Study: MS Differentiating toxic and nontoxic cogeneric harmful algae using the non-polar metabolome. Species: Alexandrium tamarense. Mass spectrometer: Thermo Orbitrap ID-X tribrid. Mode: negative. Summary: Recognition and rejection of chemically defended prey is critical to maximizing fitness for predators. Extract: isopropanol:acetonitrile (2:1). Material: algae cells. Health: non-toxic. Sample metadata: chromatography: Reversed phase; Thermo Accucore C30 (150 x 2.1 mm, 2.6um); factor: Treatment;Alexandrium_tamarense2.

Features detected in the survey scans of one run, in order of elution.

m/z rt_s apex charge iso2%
789.530 220 1.6e5 1 -
765.625 220 1.6e5 1 -
669.429 220 1.5e5 - -
801.516 220 1.5e5 - -
509.495 220 1.4e5 - -
665.572 220 1.4e5 - -
867.530 220 7.7e5 1 -
712.516 220 5.8e5 1 -
917.546 220 5.7e5 1 -
997.519 220 5.7e5 1 30
1017.577 220 4.7e5 1 29
786.530 220 2.9e5 1 -
1259.702 220 2.9e5 1 -
725.500 220 2.8e5 1 -
579.499 220 2.2e5 - -
663.593 220 2.1e5 1 -
433.263 220 1.9e5 - -
580.539 220 1.9e5 - -
649.614 220 1.8e5 1 -
592.539 220 1.7e5 - -
661.577 220 1.6e5 - -
694.607 220 1.6e5 - -
571.436 220 1.5e5 - -
721.599 220 1.5e5 - -
1337.918 221 4.2e5 1 64
293.176 221 3.5e5 1 -
621.521 221 3.5e5 - -
919.558 221 3.5e5 1 -
864.546 221 3.4e5 - -
691.458 221 3.4e5 - -
933.567 221 2.9e5 1 -
735.465 221 2.9e5 1 -
455.422 221 2.5e5 - -
607.530 221 2.2e5 - -
593.515 221 2.2e5 1 -
549.454 221 1.8e5 - -
231.932 221 1.7e5 - -
677.572 221 1.7e5 - -
1249.801 221 1.6e5 1 -
649.541 221 1.5e5 - -
482.430 221 1.4e5 - -
715.479 221 1.4e5 - -
897.589 221 3.3e5 1 -
643.494 221 3.2e5 1 -
861.546 221 2.7e5 1 -
849.585 221 2.5e5 1 -
729.471 221 2.4e5 1 42
720.448 221 2.3e5 - -
467.422 221 2.0e5 - -
910.536 221 1.8e5 1 -
657.452 221 1.7e5 - -
637.541 221 1.7e5 - -
565.483 221 1.6e5 - -
711.505 221 1.5e5 - -
683.466 221 1.4e5 - -
845.542 222 6.8e5 1 20
1093.303 222 5.8e5 1 -
847.569 222 3.7e5 1 -
579.535 222 3.5e5 - -
425.400 222 2.9e5 - -
159.975 222 2.6e5 - -
605.551 222 2.2e5 - -
732.482 222 2.2e5 1 -
465.432 222 2.1e5 - -
869.558 222 2.0e5 - -
622.549 222 1.9e5 - -
647.598 222 1.3e5 1 -
173.436 222 1.3e5 - -
823.569 222 5.6e5 1 -
411.221 222 5.5e5 1 -
758.498 222 4.6e5 1 -
675.484 222 2.5e5 - -
664.516 222 2.4e5 1 -
969.756 222 2.4e5 1 -
311.296 222 2.4e5 - -
817.514 222 2.2e5 1 -
563.504 222 1.8e5 - -
686.477 223 6.6e5 1 -
693.604 223 3.1e5 - -
749.515 223 2.7e5 - -
653.500 223 2.4e5 - -
735.614 223 2.2e5 - -
1279.811 223 1.9e5 1 -
651.557 223 1.8e5 1 -
968.684 223 1.6e5 - -
723.542 223 1.4e5 - -
746.506 223 4.1e5 1 -
521.459 223 2.9e5 - -
673.468 223 2.5e5 - -
509.459 223 2.0e5 1 -
523.474 223 1.5e5 - -
1031.561 223 1.5e5 1 -
580.502 223 1.4e5 - -
1239.652 224 4.6e5 1 27
695.526 224 4.1e5 1 -
525.465 224 2.7e5 - -
1161.636 224 1.6e5 1 -
800.478 224 1.5e5 - -
439.416 224 4.0e5 1 -
715.500 224 3.3e5 1 -
833.554 224 1.8e5 - -
705.604 224 1.4e5 - -
688.516 225 9.4e5 1 13
647.537 225 5.2e5 1 -
467.411 225 4.2e5 1 -
789.516 225 3.8e5 1 -
299.099 225 3.6e5 - -
1009.612 225 1.8e5 1 -
1139.620 225 1.7e5 - -
815.532 225 1.6e5 - -
887.514 225 1.5e5 - -
802.560 225 1.4e5 - -
749.630 225 1.4e5 1 -
622.524 225 1.4e5 - -
455.014 225 1.3e5 - -
507.443 226 5.2e5 1 -
481.427 226 4.6e5 - -
621.546 226 4.0e5 - -
842.579 226 3.4e5 1 -
609.546 226 3.0e5 1 -
451.416 226 2.8e5 - -
709.526 226 2.4e5 1 -
748.498 226 2.4e5 - -
816.519 226 2.4e5 1 -
906.632 226 2.0e5 1 -
1027.583 226 2.0e5 - -
769.435 226 1.9e5 - -
691.588 226 1.9e5 1 -
495.443 226 1.8e5 - -
677.609 226 1.7e5 - -
373.010 226 1.6e5 - -
882.610 226 1.5e5 - -
693.471 226 4.2e5 1 -
859.667 226 3.2e5 1 20
649.577 226 3.0e5 - -
634.505 226 2.9e5 - -
453.432 226 2.5e5 - -
625.468 226 2.0e5 - -
670.482 226 1.5e5 - -
719.619 226 1.5e5 - -
606.474 226 1.4e5 - -
607.567 227 5.9e5 1 -
1009.555 227 4.6e5 1 -
776.545 227 2.5e5 1 -
647.434 227 2.4e5 - -
765.516 227 2.2e5 1 -
707.510 227 1.6e5 - -
857.651 227 1.5e5 1 -
707.487 227 1.4e5 - -
1759.193 227 1.4e5 1 -
912.582 228 6.5e5 - -
1455.055 228 5.0e5 1 47
1897.246 229 2.2e5 1 -
784.572 229 2.1e5 1 -
834.567 230 8.5e5 1 29
837.652 231 1.5e5 - -
879.595 231 4.9e5 1 -
1519.090 231 3.0e5 1 62
784.573 231 2.8e5 - -
716.487 231 2.2e5 - -
1544.160 232 1.9e5 1 57
1607.172 232 6.0e5 1 73
846.529 233 4.8e5 1 -
913.586 233 4.6e5 - -
623.468 233 2.1e5 1 -
777.520 233 1.6e5 - -
776.517 233 1.5e5 - -
727.516 234 4.1e5 1 -
671.510 234 3.8e5 - -
635.562 234 3.4e5 - -
802.561 234 2.1e5 - -
784.559 234 1.9e5 - -
173.436 234 1.8e5 - -
997.519 234 1.7e5 1 -
972.627 234 5.0e5 1 -
481.427 234 3.9e5 1 -
521.459 234 3.5e5 1 -
738.532 234 3.0e5 1 -
551.506 234 2.6e5 1 -
695.445 234 2.4e5 1 28
717.474 234 2.1e5 1 -
746.543 234 2.1e5 1 -
899.605 234 1.8e5 - -
523.474 234 1.8e5 - -
707.620 234 1.6e5 - -
653.458 234 1.6e5 - -
439.416 234 1.5e5 - -
857.651 234 1.5e5 1 -
793.559 234 1.4e5 - -
619.375 234 1.4e5 - -
700.477 235 3.1e5 - -
649.577 235 2.7e5 - -
585.329 235 1.7e5 - -
451.416 235 1.6e5 - -
648.484 235 1.6e5 - -
1543.084 235 1.5e5 1 -
623.562 236 4.7e5 1 -
736.493 236 2.9e5 1 -
819.451 236 2.5e5 1 -
875.562 236 2.4e5 1 -
605.551 236 1.8e5 - -
679.588 236 1.8e5 1 -
745.511 236 1.5e5 - -
636.565 236 1.5e5 - -
607.530 236 1.5e5 - -
629.445 236 1.5e5 - -
677.572 236 1.5e5 - -
521.495 236 1.4e5 - -
772.558 236 6.8e5 1 11
669.450 236 3.2e5 - -
622.460 236 2.9e5 - -
672.514 236 2.7e5 - -
746.467 236 2.6e5 - -
621.546 236 2.2e5 1 -
1276.938 236 1.9e5 1 44
859.667 236 1.7e5 - -
638.500 237 4.3e5 1 -
1203.954 237 3.3e5 1 -
1615.129 237 1.9e5 1 -
969.511 237 1.9e5 1 -
811.475 237 1.4e5 - -
1632.072 237 4.8e5 1 58
674.476 237 4.0e5 - -
862.626 237 3.3e5 1 21
871.558 237 3.2e5 1 -
1433.002 237 3.1e5 1 44
1560.026 237 2.2e5 1 -
684.449 237 1.5e5 - -
469.402 237 1.5e5 - -
1123.665 237 1.5e5 1 -
391.001 237 1.4e5 - -
996.657 238 6.3e5 1 23
883.519 238 6.1e5 1 17
851.508 238 1.9e5 1 -
1129.914 238 1.8e5 1 -
1459.017 238 1.5e5 1 -
1040.901 238 5.7e5 1 25
597.452 238 3.7e5 1 -
772.513 238 2.8e5 1 -
632.438 238 2.3e5 - -
1107.318 238 2.1e5 - -
750.552 238 1.7e5 1 -
745.541 239 4.4e5 - -
1239.971 239 3.6e5 1 33
1567.091 239 1.8e5 1 87
573.418 239 1.5e5 - -
535.511 239 1.4e5 - -
651.484 239 7.1e5 1 -
583.414 239 6.7e5 1 -
1066.917 239 5.2e5 1 20
771.518 239 3.5e5 1 -
864.546 239 2.4e5 1 -
786.529 239 2.0e5 1 -
231.932 239 1.9e5 - -
700.516 239 1.8e5 1 -
705.531 239 1.8e5 1 -
883.848 239 1.8e5 1 -
751.556 239 1.7e5 - -
1099.924 239 1.5e5 1 -
719.620 239 1.4e5 - -
670.453 239 1.4e5 - -
459.409 240 9.2e5 1 25
1173.713 240 6.6e5 1 25
790.561 240 6.0e5 1 12
712.492 240 5.6e5 1 -
501.396 240 5.1e5 1 -
383.353 240 4.9e5 1 -
807.793 240 2.5e5 1 -
565.520 240 2.2e5 - -
981.487 240 1.6e5 1 -
537.426 240 1.5e5 - -
159.975 240 1.4e5 - -
661.577 240 1.4e5 1 -
717.495 241 5.8e5 1 -
835.569 241 5.7e5 1 -
681.473 241 5.7e5 1 -
1105.914 241 4.3e5 1 36
1054.917 241 3.4e5 1 23
700.492 241 2.5e5 - -
293.176 241 2.5e5 1 -
715.500 241 2.4e5 1 -
638.581 241 1.6e5 - -
815.641 241 1.4e5 - -
607.567 241 6.1e5 1 -
648.453 241 5.9e5 - -
699.465 241 5.7e5 1 -
724.484 241 2.9e5 - -
693.604 241 1.8e5 1 -
1079.898 241 1.6e5 1 -
1025.253 242 7.7e5 1 61
655.515 242 5.7e5 1 -
668.493 242 4.7e5 - -
1080.933 242 4.1e5 1 -
605.442 242 2.1e5 - -
679.527 242 1.5e5 1 -
889.577 242 1.4e5 - -
637.577 242 4.0e5 - -
705.542 242 2.6e5 1 -
655.458 242 2.4e5 1 -
551.542 242 2.1e5 - -
547.511 242 1.6e5 - -
969.524 242 1.4e5 1 -
519.027 242 1.4e5 - -
741.516 243 7.9e5 1 44
621.582 243 4.2e5 1 -
465.432 243 2.1e5 1 -
173.435 243 1.9e5 - -
1616.115 243 1.9e5 1 -
1451.016 243 1.7e5 1 53
765.483 244 6.1e5 - -
813.480 244 4.5e5 - -
841.512 244 2.9e5 - -
1684.113 244 2.6e5 1 65
1593.112 244 4.4e5 1 63
1030.523 244 1.8e5 1 -
893.440 244 1.6e5 - -
797.516 245 5.3e5 1 -
561.419 245 1.5e5 - -
619.567 245 7.5e5 1 9
676.487 245 7.2e5 1 -
521.459 245 5.3e5 1 -
798.573 245 4.2e5 1 -
651.593 245 2.9e5 1 -
1155.929 245 2.6e5 1 -
847.604 245 2.1e5 - -
815.495 245 1.7e5 1 -
1610.019 245 1.6e5 1 -
804.599 245 1.4e5 - -
882.559 245 1.4e5 1 -
663.593 246 3.6e5 - -
653.500 246 2.6e5 1 -
649.484 246 1.8e5 1 -
925.621 246 1.6e5 1 -
577.520 246 1.5e5 1 -
495.454 247 6.0e5 - -
1531.087 247 3.8e5 1 49
1480.006 247 2.0e5 1 -
740.547 247 1.5e5 1 -
661.468 247 1.4e5 - -
721.461 247 4.4e5 1 30
734.498 247 2.4e5 - -
173.435 247 2.3e5 - -
745.526 247 2.2e5 1 -
995.632 247 1.6e5 1 -
650.581 247 1.6e5 - -
627.484 247 1.6e5 1 -
703.625 247 1.6e5 - -
725.548 247 1.5e5 1 -
1394.986 247 1.4e5 - -
516.428 248 3.2e5 - -
1213.903 248 3.0e5 1 44
971.503 248 2.6e5 1 -
707.489 248 2.6e5 - -
873.537 248 2.5e5 1 -
271.171 248 1.8e5 - -
1445.975 248 1.6e5 1 -
551.470 248 1.5e5 1 -
650.500 248 1.4e5 - -
553.428 248 2.9e5 1 -
845.467 248 2.5e5 - -
496.457 248 2.2e5 - -
760.521 248 2.1e5 - -
1571.055 249 2.9e5 1 37
1034.525 249 2.0e5 1 -
648.511 249 1.7e5 - -
1009.555 249 8.3e5 1 21
702.531 249 7.2e5 1 9
887.517 249 3.9e5 1 -
825.546 249 3.9e5 - -
664.516 249 2.5e5 - -
622.460 249 2.4e5 1 -
817.657 249 2.2e5 1 -
700.516 249 1.9e5 - -
1599.078 249 1.5e5 1 73
890.525 250 3.9e5 1 -
762.508 250 3.8e5 1 -
999.534 250 3.0e5 1 24
1597.070 250 2.9e5 - -
776.532 250 2.0e5 1 -
812.509 250 1.8e5 1 -
599.433 250 1.7e5 1 -
846.470 250 1.6e5 - -
936.515 250 1.5e5 - -
788.524 250 8.9e5 1 -
858.610 250 6.7e5 1 15
437.023 250 1.8e5 - -
847.558 252 6.2e5 1 15
838.569 252 4.3e5 1 -
714.493 252 1.4e5 - -
662.476 253 4.2e5 1 -
870.593 253 2.9e5 1 -
673.449 253 2.6e5 1 -
724.573 253 2.2e5 1 -
345.104 253 2.2e5 - -
758.519 253 2.0e5 - -
645.450 253 1.6e5 - -
700.484 253 4.0e5 - -
816.576 253 3.1e5 - -
878.562 253 1.7e5 1 -
610.460 254 6.4e5 1 26
